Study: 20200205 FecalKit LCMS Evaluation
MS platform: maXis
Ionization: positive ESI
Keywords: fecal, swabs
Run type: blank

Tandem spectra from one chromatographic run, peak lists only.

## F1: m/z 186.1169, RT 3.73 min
• 74.992 16
• 84.928 50
• 89.011 17
• 98.948 10
• 99.032 11
• 113.919 12
• 115.028 8
• 116.945 17
• 123.940 10
• 127.073 32
• 140.965 11
• 145.082 73
• 145.902 10
• 146.083 16
• 157.999 9
• 163.095 100
• 164.093 24
• 168.949 12
• 169.059 8
• 174.946 10
• 181.107 23
• 181.932 15

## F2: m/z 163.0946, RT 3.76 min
• 74.994 13
• 80.966 16
• 84.930 12
• 99.986 16
• 103.996 17
• 106.992 35
• 110.017 41
• 122.023 15
• 122.939 12
• 131.030 12
• 137.072 15
• 140.037 100
• 140.977 18
• 141.037 17
• 142.143 17
• 143.009 18
• 145.082 33
• 149.038 17
• 151.047 37
• 151.947 13
• 153.002 15
• 153.970 13

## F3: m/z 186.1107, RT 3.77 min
• 74.993 13
• 78.992 6
• 84.929 11
• 99.033 4
• 99.938 4
• 107.058 4
• 127.069 24
• 137.938 4
• 137.978 4
• 143.973 12
• 145.081 63
• 145.905 13
• 146.089 4
• 161.985 7
• 163.093 100
• 163.923 5
• 164.041 4
• 164.094 5
• 167.122 5
• 169.102 4
• 181.104 11
• 186.111 25

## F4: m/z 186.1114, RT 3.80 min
• 74.996 8
• 84.931 9
• 89.010 6
• 99.035 9
• 100.036 7
• 101.921 5
• 107.023 6
• 109.075 6
• 115.033 6
• 119.947 5
• 123.097 7
• 125.069 6
• 127.069 52
• 142.967 6
• 145.081 26
• 153.923 6
• 161.990 5
• 163.092 100
• 164.088 5
• 172.035 6
• 181.086 5
• 181.109 19

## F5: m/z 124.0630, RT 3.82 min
• 84.929 4
• 99.921 9
• 113.937 4
• 124.061 100

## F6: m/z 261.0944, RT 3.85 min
• 92.070 13
• 99.014 9
• 115.006 10
• 129.043 11
• 130.976 20
• 131.014 10
• 131.983 9
• 135.090 7
• 138.983 10
• 158.977 9
• 166.957 8
• 173.029 8
• 190.946 13
• 203.990 9
• 204.982 10
• 209.099 11
• 215.041 14
• 221.033 12
• 232.842 14
• 236.917 8
• 236.945 10
• 261.096 100

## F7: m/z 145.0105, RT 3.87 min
• 84.929 34
• 98.859 5
• 99.048 7
• 101.011 14
• 103.980 100
• 114.011 14
• 121.940 10
• 121.993 71
• 123.981 8
• 125.959 14
• 134.055 13

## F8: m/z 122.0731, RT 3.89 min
• 84.931 7
• 97.921 6
• 99.919 8
• 106.047 9
• 109.918 5
• 113.941 12
• 122.071 100

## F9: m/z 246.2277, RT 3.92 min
• 88.045 2
• 111.016 2
• 124.064 12
• 127.048 2
• 144.906 2
• 165.096 3
• 169.005 2
• 174.978 2
• 175.887 1
• 176.874 2
• 179.950 2
• 187.091 2
• 189.088 3
• 198.964 2
• 203.090 3
• 209.145 2
• 226.091 2
• 226.158 2
• 234.919 3
• 237.064 2
• 243.938 2
• 246.228 100

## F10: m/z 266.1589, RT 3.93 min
• 80.917 6
• 99.959 10
• 130.975 7
• 135.025 8
• 151.092 8
• 156.996 9
• 162.913 7
• 184.932 8
• 188.910 13
• 192.154 7
• 198.933 10
• 201.979 7
• 204.871 6
• 204.958 7
• 209.062 7
• 216.992 7
• 230.938 8
• 243.918 8
• 245.057 7
• 249.141 7
• 250.859 8
• 266.158 100

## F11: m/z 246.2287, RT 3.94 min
• 90.892 1
• 106.057 1
• 113.069 1
• 124.060 6
• 125.964 1
• 131.977 1
• 140.109 1
• 143.971 1
• 150.986 1
• 152.948 1
• 182.150 1
• 194.929 1
• 202.962 1
• 204.976 1
• 206.117 1
• 209.162 2
• 226.162 2
• 226.886 1
• 227.167 10
• 228.216 6
• 239.818 1
• 246.228 100

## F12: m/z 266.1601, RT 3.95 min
• 130.976 3
• 131.010 5
• 131.059 5
• 144.887 7
• 152.996 5
• 155.979 7
• 160.874 3
• 169.068 4
• 170.036 9
• 178.067 7
• 184.023 4
• 189.023 6
• 193.033 5
• 194.035 4
• 196.840 5
• 202.829 3
• 206.887 6
• 215.011 7
• 226.914 4
• 236.929 7
• 242.923 7
• 266.161 100

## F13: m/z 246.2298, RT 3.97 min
• 80.917 1
• 88.046 2
• 102.063 2
• 106.057 1
• 121.069 1
• 121.944 1
• 124.062 16
• 125.036 1
• 125.966 2
• 165.905 2
• 176.879 1
• 183.958 1
• 201.029 2
• 201.052 2
• 205.062 2
• 216.994 3
• 222.931 3
• 227.126 1
• 228.952 2
• 229.043 1
• 234.038 2
• 246.228 100

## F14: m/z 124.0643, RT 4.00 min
• 84.927 6
• 109.917 7
• 112.005 9
• 114.937 4
• 115.943 8
• 124.061 100

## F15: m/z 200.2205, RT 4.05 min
• 82.954 8
• 84.905 12
• 84.930 14
• 102.942 8
• 116.118 7
• 124.941 10
• 132.027 9
• 140.936 6
• 154.984 13
• 157.944 7
• 158.934 13
• 160.045 10
• 160.936 6
• 160.992 14
• 174.829 5
• 175.958 18
• 176.047 4
• 176.960 6
• 180.923 6
• 182.065 6
• 194.971 8
• 200.220 100

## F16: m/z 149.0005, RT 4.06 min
• 93.005 6
• 104.030 5
• 108.015 5
• 109.935 4
• 118.955 5
• 121.004 17
• 125.965 6
• 140.986 7
• 144.948 4
• 149.002 100

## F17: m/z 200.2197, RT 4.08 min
• 96.932 4
• 97.917 7
• 106.963 5
• 112.995 3
• 116.950 6
• 125.928 6
• 129.926 4
• 140.936 7
• 141.908 7
• 146.939 12
• 158.936 18
• 168.840 6
• 170.939 8
• 181.031 6
• 196.904 7
• 200.218 100

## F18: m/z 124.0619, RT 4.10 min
• 81.037 4
• 83.027 3
• 84.931 5
• 95.922 3
• 96.014 3
• 105.977 3
• 120.972 4
• 122.072 2
• 124.063 100

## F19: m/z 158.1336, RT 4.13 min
• 76.984 9
• 106.969 10
• 111.018 5
• 115.933 12
• 117.911 7
• 117.984 10
• 124.940 16
• 124.979 10
• 128.927 9
• 133.940 7
• 138.924 13
• 139.031 11
• 140.934 11
• 146.065 9
• 149.050 16
• 158.133 100

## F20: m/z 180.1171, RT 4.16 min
• 84.930 12
• 95.944 9
• 105.927 13
• 111.934 7
• 117.942 13
• 119.018 6
• 122.077 8
• 139.942 7
• 140.930 13
• 144.997 7
• 146.958 10
• 151.089 6
• 163.015 10
• 170.053 9
• 175.007 4
• 180.118 100

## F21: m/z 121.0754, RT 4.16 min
• 78.957 100
• 79.021 49
• 91.875 44
• 107.921 45
• 111.946 25
• 112.938 43

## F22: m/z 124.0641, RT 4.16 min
• 83.029 13
• 84.928 10
• 97.037 5
• 110.912 5
• 115.936 6
• 124.062 100

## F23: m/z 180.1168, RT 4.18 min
• 84.929 8
• 96.909 4
• 122.923 4
• 136.966 3
• 137.074 4
• 138.993 4
• 140.936 8
• 148.989 11
• 158.951 9
• 163.052 5
• 167.996 5
• 180.117 100

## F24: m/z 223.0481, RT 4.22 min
• 141.936 12
• 158.949 10
• 164.959 5
• 176.912 3
• 177.112 3
• 178.035 5
• 180.923 6
• 181.964 5
• 190.982 38
• 192.983 11
• 199.974 9
• 207.015 100
• 208.018 30
• 208.994 33
• 223.048 94

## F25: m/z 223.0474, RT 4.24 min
• 89.030 11
• 132.861 13
• 149.022 10
• 153.931 11
• 160.078 13
• 163.010 13
• 168.946 22
• 176.982 14
• 182.943 10
• 188.078 12
• 190.982 68
• 191.980 19
• 192.075 12
• 192.908 13
• 195.107 13
• 199.979 28
• 205.910 13
• 207.015 100
• 208.014 42
• 209.000 31
• 209.082 11
• 223.048 94

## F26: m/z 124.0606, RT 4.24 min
• 84.926 5
• 100.923 6
• 124.062 100

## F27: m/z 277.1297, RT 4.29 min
• 84.930 22
• 112.972 10
• 121.965 10
• 140.962 12
• 152.921 18
• 155.975 13
• 186.903 10
• 188.947 11
• 193.065 11
• 194.911 8
• 211.009 9
• 220.835 6
• 221.028 10
• 230.866 21
• 230.899 9
• 232.859 10
• 234.869 6
• 235.948 9
• 238.065 6
• 241.914 10
• 254.937 11
• 277.128 100

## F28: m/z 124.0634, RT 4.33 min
• 81.907 4
• 82.041 5
• 99.921 4
• 100.021 5
• 113.937 10
• 124.062 100

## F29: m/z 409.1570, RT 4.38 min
• 168.941 7
• 170.015 8
• 195.078 9
• 198.841 8
• 205.944 7
• 214.900 7
• 237.099 9
• 244.085 8
• 254.962 7
• 277.982 8
• 289.060 8
• 303.908 7
• 320.968 8
• 327.087 7
• 340.989 8
• 353.796 7
• 366.962 8
• 368.962 7
• 376.017 7
• 385.022 7
• 391.425 9
• 409.156 100

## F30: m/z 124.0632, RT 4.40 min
• 81.906 4
• 83.017 2
• 99.914 4
• 105.974 3
• 113.938 4
• 114.938 3
• 124.062 100

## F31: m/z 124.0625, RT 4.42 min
• 83.032 5
• 116.944 7
• 124.061 100

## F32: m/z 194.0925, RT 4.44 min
• 84.929 37
• 102.921 27
• 112.963 23
• 117.973 24
• 132.897 38
• 135.018 100
• 136.022 32
• 142.977 29
• 152.921 25
• 166.923 26
• 169.984 50

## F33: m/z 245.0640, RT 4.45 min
• 82.991 12
• 115.029 10
• 124.062 37
• 150.992 12
• 167.992 13
• 170.834 7
• 176.919 12
• 177.957 11
• 185.930 8
• 186.066 8
• 186.806 8
• 187.014 13
• 198.971 8
• 204.869 10
• 206.006 9
• 208.865 8
• 209.106 10
• 226.887 9
• 227.080 13
• 234.057 8
• 236.116 11
• 245.065 100

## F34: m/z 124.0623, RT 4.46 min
• 82.033 12
• 83.029 19
• 84.929 37
• 105.976 7
• 112.950 8
• 122.061 7
• 124.062 100

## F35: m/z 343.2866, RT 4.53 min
• 81.037 8
• 95.057 13
• 99.048 9
• 121.001 8
• 131.906 8
• 136.967 9
• 145.084 12
• 161.112 8
• 166.976 18
• 168.841 8
• 183.157 9
• 189.021 8
• 196.987 12
• 226.204 10
• 240.218 100
• 260.866 8
• 268.103 11
• 284.910 9
• 298.842 8
• 298.895 11
• 306.237 8
• 340.935 8

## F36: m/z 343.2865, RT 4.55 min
• 85.078 3
• 95.058 2
• 183.158 3
• 235.958 4
• 237.059 3
• 239.917 3
• 240.217 100
• 241.218 23
• 256.910 3
• 258.821 3
• 263.964 4
• 277.225 3
• 293.024 3
• 301.113 3
• 310.900 3
• 321.186 3
• 324.071 3
• 325.087 3
• 325.242 3
• 330.949 3
• 333.974 3
• 343.284 14

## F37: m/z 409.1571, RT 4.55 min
• 121.039 7
• 129.950 8
• 156.870 7
• 169.065 7
• 209.062 10
• 242.833 6
• 242.904 6
• 261.810 9
• 262.005 7
• 284.943 6
• 298.855 6
• 300.911 8
• 302.961 6
• 317.031 7
• 331.399 7
• 336.946 7
• 338.902 7
• 373.199 7
• 377.000 8
• 407.190 12
• 407.229 8
• 409.153 100

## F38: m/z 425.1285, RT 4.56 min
• 141.105 10
• 217.034 8
• 245.829 11
• 259.912 11
• 271.006 11
• 292.913 7
• 302.822 9
• 314.197 8
• 315.979 9
• 337.771 8
• 340.947 7
• 356.882 9
• 361.009 13
• 366.846 12
• 378.369 9
• 391.709 9
• 392.870 7
• 395.066 8
• 404.208 8
• 405.002 9
• 411.225 8
• 425.129 100

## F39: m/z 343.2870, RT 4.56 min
• 95.058 7
• 101.031 6
• 112.002 7
• 115.051 6
• 121.039 7
• 138.992 6
• 141.079 7
• 142.926 6
• 148.986 6
• 181.066 8
• 183.151 6
• 196.991 9
• 218.875 7
• 226.873 7
• 235.948 5
• 240.215 100
• 241.221 21
• 295.183 9
• 325.261 7
• 337.008 7
• 341.149 6
• 341.255 6

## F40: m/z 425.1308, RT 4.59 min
• 94.011 4
• 135.022 4
• 140.046 5
• 168.847 9
• 171.009 4
• 173.083 5
• 183.900 4
• 229.086 4
• 251.106 5
• 253.057 4
• 271.918 4
• 323.886 4
• 328.998 6
• 365.392 4
• 372.081 4
• 380.014 4
• 386.939 4
• 398.440 4
• 403.052 4
• 414.710 4
• 418.347 4
• 425.131 100

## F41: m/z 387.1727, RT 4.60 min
• 79.023 6
• 80.916 3
• 83.017 3
• 84.996 4
• 105.042 100
• 106.045 23
• 119.021 6
• 121.039 31
• 138.980 3
• 147.044 10
• 241.061 3
• 265.002 4
• 266.895 3
• 275.121 3
• 326.068 5
• 329.059 3
• 335.906 3
• 351.205 3
• 354.166 3
• 356.415 3
• 363.034 5
• 387.176 4

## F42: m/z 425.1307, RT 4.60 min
• 119.064 9
• 121.937 8
• 148.989 8
• 156.072 9
• 172.967 12
• 178.875 14
• 179.937 11
• 199.080 9
• 250.931 11
• 268.183 12
• 298.957 9
• 312.864 11
• 333.131 8
• 342.229 9
• 356.884 11
• 358.031 8
• 375.402 13
• 385.018 8
• 402.138 12
• 420.047 12
• 423.151 9
• 425.131 100

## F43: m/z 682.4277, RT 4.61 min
• 115.935 13
• 121.001 8
• 165.073 11
• 168.990 10
• 170.949 8
• 344.926 10
• 367.974 9
• 385.052 8
• 409.153 100
• 410.163 21
• 411.477 10
• 452.820 8
• 466.981 8
• 499.946 9
• 510.401 8
• 556.486 9
• 622.029 10
• 625.174 11
• 641.026 11
• 649.052 9
• 659.486 10
• 662.039 9

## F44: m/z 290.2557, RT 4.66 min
• 84.929 11
• 122.056 11
• 130.974 13
• 162.901 11
• 166.957 11
• 173.107 15
• 174.946 11
• 179.020 13
• 190.998 8
• 198.973 9
• 207.086 10
• 209.921 10
• 214.937 15
• 220.917 12
• 221.912 11
• 240.878 9
• 242.231 63
• 254.872 12
• 266.215 16
• 267.991 5
• 288.275 9
• 290.258 100

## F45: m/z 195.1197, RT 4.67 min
• 94.946 58
• 97.965 90
• 99.956 69
• 110.927 37
• 125.937 60
• 133.060 50
• 135.016 50
• 139.918 71
• 140.025 50
• 142.022 67
• 149.076 38
• 153.932 100
• 154.932 56
• 156.993 44
• 161.007 42
• 172.956 42
• 174.033 63
• 177.094 63
• 179.055 48

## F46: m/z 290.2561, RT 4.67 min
• 114.935 7
• 117.043 9
• 120.960 11
• 121.080 10
• 122.058 9
• 162.897 8
• 168.989 16
• 171.010 11
• 172.881 10
• 188.900 7
• 194.896 9
• 197.137 7
• 206.866 10
• 210.925 9
• 211.101 8
• 211.837 8
• 233.912 8
• 238.914 10
• 242.232 51
• 272.247 12
• 273.208 8
• 290.255 100

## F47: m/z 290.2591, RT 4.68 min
• 86.031 10
• 88.030 9
• 97.040 15
• 114.941 8
• 122.056 21
• 127.084 9
• 134.986 11
• 159.963 9
• 162.104 11
• 162.893 9
• 164.923 9
• 168.926 8
• 179.941 10
• 212.910 11
• 213.871 8
• 220.916 13
• 236.944 10
• 242.231 45
• 243.235 17
• 249.830 9
• 267.916 10
• 290.256 100

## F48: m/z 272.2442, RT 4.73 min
• 118.936 20
• 138.976 19
• 157.894 25
• 158.906 40
• 168.995 19
• 176.956 16
• 180.946 22
• 183.118 22
• 186.956 22
• 194.897 28
• 196.901 19
• 204.879 18
• 204.926 19
• 212.918 29
• 213.109 19
• 224.900 23
• 230.873 23
• 242.004 20
• 244.940 35
• 253.131 23
• 254.236 100
• 255.237 17

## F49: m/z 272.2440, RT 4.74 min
• 100.047 25
• 104.039 25
• 148.990 37
• 158.955 51
• 160.904 34
• 177.901 37
• 178.894 23
• 186.097 39
• 186.802 26
• 189.019 38
• 194.887 26
• 203.007 25
• 209.932 40
• 209.970 34
• 233.027 37
• 233.074 33
• 237.098 24
• 250.915 41
• 252.932 31
• 254.239 100
• 255.215 28
• 256.242 29

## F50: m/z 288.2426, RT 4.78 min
• 76.973 13
• 88.045 50
• 108.972 14
• 120.038 11
• 138.985 14
• 141.066 16
• 174.999 10
• 178.077 11
• 184.972 11
• 220.910 15
• 223.030 11
• 227.184 25
• 240.955 13
• 249.035 16
• 251.923 13
• 253.070 13
• 258.933 13
• 261.024 13
• 265.009 13
• 284.710 11
• 286.315 19
• 288.243 100

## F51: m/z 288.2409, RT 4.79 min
• 88.045 100
• 106.060 24
• 115.008 7
• 116.043 9
• 118.962 7
• 160.902 7
• 171.009 6
• 172.991 7
• 175.005 6
• 194.887 6
• 204.776 7
• 213.028 8
• 220.910 6
• 220.929 6
• 223.031 8
• 227.182 53
• 228.108 10
• 243.001 6
• 255.001 9
• 266.899 8
• 276.909 7
• 288.244 98

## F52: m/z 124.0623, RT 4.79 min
• 81.907 3
• 83.031 10
• 84.929 6
• 98.923 2
• 99.921 2
• 106.002 2
• 124.062 100

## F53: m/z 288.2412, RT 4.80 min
• 88.045 61
• 89.049 6
• 95.021 5
• 95.058 4
• 106.060 13
• 124.095 4
• 128.108 5
• 134.968 4
• 148.876 5
• 174.994 8
• 175.080 5
• 178.871 4
• 189.813 4
• 219.013 5
• 221.079 4
• 226.858 5
• 227.184 66
• 247.123 5
• 251.172 5
• 256.905 8
• 270.816 5
• 288.242 100

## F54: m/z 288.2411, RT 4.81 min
• 76.897 4
• 81.037 4
• 88.045 78
• 89.050 9
• 96.056 3
• 99.016 8
• 106.058 31
• 109.074 3
• 118.049 4
• 130.865 4
• 175.987 4
• 179.952 5
• 193.902 4
• 206.909 4
• 209.063 3
• 213.023 5
• 222.922 3
• 227.183 36
• 228.191 4
• 229.084 4
• 281.938 3
• 288.241 100

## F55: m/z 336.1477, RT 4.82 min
• 83.045 12
• 97.072 13
• 101.919 10
• 107.057 8
• 123.090 25
• 124.087 31
• 136.028 100
• 136.875 10
• 138.027 21
• 162.897 8
• 164.046 10
• 233.859 9
• 242.119 12
• 243.125 11
• 274.872 9
• 276.152 10
• 277.977 11
• 294.984 12
• 297.884 10
• 314.203 13
• 330.908 15
• 336.145 94

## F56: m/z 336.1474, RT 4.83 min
• 81.037 7
• 99.074 7
• 124.088 7
• 125.086 7
• 130.976 9
• 132.902 7
• 136.028 73
• 138.027 21
• 138.984 11
• 172.100 6
• 204.870 6
• 231.045 7
• 242.127 20
• 244.784 6
• 270.069 8
• 279.105 6
• 293.064 9
• 304.353 9
• 314.836 9
• 315.167 10
• 328.814 7
• 336.146 100

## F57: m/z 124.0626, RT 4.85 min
• 83.030 10
• 109.916 4
• 113.937 8
• 114.948 4
• 124.062 100

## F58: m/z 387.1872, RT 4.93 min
• 83.016 8
• 135.006 7
• 148.042 7
• 174.995 80
• 175.998 9
• 194.890 8
• 226.934 7
• 227.032 14
• 229.907 8
• 231.063 11
• 239.028 7
• 270.981 10
• 275.817 8
• 300.880 9
• 300.963 8
• 312.895 8
• 324.051 10
• 325.018 9
• 331.119 49
• 332.126 18
• 344.081 8
• 387.186 100

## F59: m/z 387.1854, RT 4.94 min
• 101.033 7
• 138.984 7
• 157.999 6
• 174.996 61
• 175.999 12
• 228.049 8
• 231.064 12
• 239.153 11
• 260.945 8
• 263.905 8
• 275.070 10
• 280.113 6
• 299.051 9
• 307.034 6
• 323.864 9
• 331.123 83
• 332.126 13
• 335.983 7
• 340.915 7
• 367.221 6
• 385.136 10
• 387.184 100

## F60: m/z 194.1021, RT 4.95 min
• 105.982 12
• 109.933 11
• 121.004 10
• 121.078 14
• 130.861 24
• 133.011 15
• 133.905 13
• 134.947 10
• 135.022 48
• 137.075 13
• 152.925 14
• 153.004 13
• 153.072 15
• 156.974 14
• 160.920 16
• 162.952 11
• 166.138 11
• 167.048 30
• 167.919 13
• 170.967 15
• 175.949 19
• 194.100 100
